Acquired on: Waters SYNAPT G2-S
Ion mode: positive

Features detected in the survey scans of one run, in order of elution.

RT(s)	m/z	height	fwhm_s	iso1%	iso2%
249	141.976	3.2e2	3	-	-
249	200.138	3.1e2	5	-	-
249	192.934	2.4e2	8	-	-
249	156.036	4.1e2	8	-	-
249	151.917	1.4e2	11	-	-
249	218.924	1.3e2	6	-	-
250	127.972	3.7e2	17	-	-
250	125.980	3.2e2	8	-	-
250	114.959	2.6e2	4	-	-
250	181.103	1.5e2	9	-	-
250	162.932	8.1e1	4	-	-
250	301.077	3.4e2	7	-	-
250	144.986	8.4e1	7	-	-
251	170.971	3.2e2	4	-	-
251	219.053	3.0e2	4	-	-
251	122.053	1.4e2	5	-	-
251	241.884	1.4e2	13	-	-
251	86.946	9.5e1	8	-	-
253	192.154	3.6e2	9	-	-
253	181.928	2.6e2	5	-	-
253	116.968	2.1e2	14	-	-
253	130.001	2.0e2	7	-	-
253	95.967	1.8e2	4	-	-
253	268.906	1.3e2	4	-	-
253	284.294	2.7e2	4	-	-
253	145.029	1.7e2	8	-	-
253	179.911	1.4e2	6	-	-
254	172.127	2.1e2	8	-	-
254	250.953	1.6e2	7	-	-
254	429.243	1.2e2	5	-	-
254	94.958	2.7e2	3	-	-
254	103.950	2.2e2	2	-	-
254	166.956	2.1e2	5	-	-
254	101.957	1.0e2	4	-	-
254	140.063	1.0e2	4	-	-
255	268.909	2.1e2	6	-	-
255	172.969	1.5e2	4	-	-
255	219.932	1.5e2	4	-	-
255	279.862	1.4e2	3	-	-
255	163.033	1.2e2	2	-	-
255	214.138	1.1e2	4	-	-
255	126.979	2.0e2	7	-	-
255	280.871	1.5e2	10	-	-
255	124.965	1.1e2	7	-	-
255	135.037	6.8e1	4	-	-
255	100.950	2.2e2	18	-	-
255	109.962	1.3e2	8	-	-
255	391.291	8.8e1	4	-	-
255	115.001	8.6e1	3	-	-
256	191.936	4.5e2	14	-	-
256	114.955	1.8e2	4	-	-
256	311.199	1.2e2	3	-	-
256	317.051	1.0e2	3	-	-
256	138.966	2.3e2	3	-	-
256	177.122	1.6e2	14	-	-
256	152.973	1.6e2	10	-	-
256	122.053	1.5e2	2	-	-
257	171.143	3.4e2	3	-	-
257	177.943	2.2e2	2	-	-
257	139.957	1.9e2	21	-	-
257	154.984	1.3e2	3	-	-
257	184.879	1.3e2	7	-	-
257	240.880	1.3e2	5	-	-
257	157.077	8.5e1	5	-	-
257	89.932	1.3e2	6	-	-
257	133.921	1.3e2	7	-	-
258	181.928	2.8e2	5	-	-
258	230.890	2.4e2	2	-	-
258	99.962	1.7e2	6	-	-
258	192.142	1.6e2	7	-	-
258	301.076	3.3e2	9	-	-
258	114.958	1.6e2	7	-	-
259	98.954	4.9e2	10	-	-
259	156.955	1.8e2	2	-	-
259	118.080	1.7e2	6	-	-
259	154.975	1.6e2	8	-	-
259	269.914	1.4e2	4	-	-
259	204.961	9.0e1	4	-	-
259	140.996	1.8e2	3	-	-
259	170.090	1.2e2	5	-	-
260	161.007	2.7e2	7	-	-
260	171.143	3.8e2	2	-	-
260	209.976	2.1e2	7	-	-
260	114.965	1.6e2	7	-	-
260	312.332	9.9e1	5	-	-
260	232.073	7.3e1	4	-	-
260	124.949	1.4e2	9	-	-
260	105.026	1.2e2	6	-	-
260	115.957	1.1e2	4	-	-
260	92.959	1.0e2	8	-	-
260	179.101	1.0e2	7	-	-
260	155.113	7.5e1	2	-	-
261	102.006	3.1e2	7	-	-
261	174.144	1.5e2	4	-	-
261	182.187	9.6e1	6	-	-
261	98.978	9.4e1	7	-	-
261	194.000	8.1e1	3	-	-
261	136.068	8.1e1	5	-	-
262	171.145	3.2e2	3	-	-
262	301.080	2.3e2	7	-	-
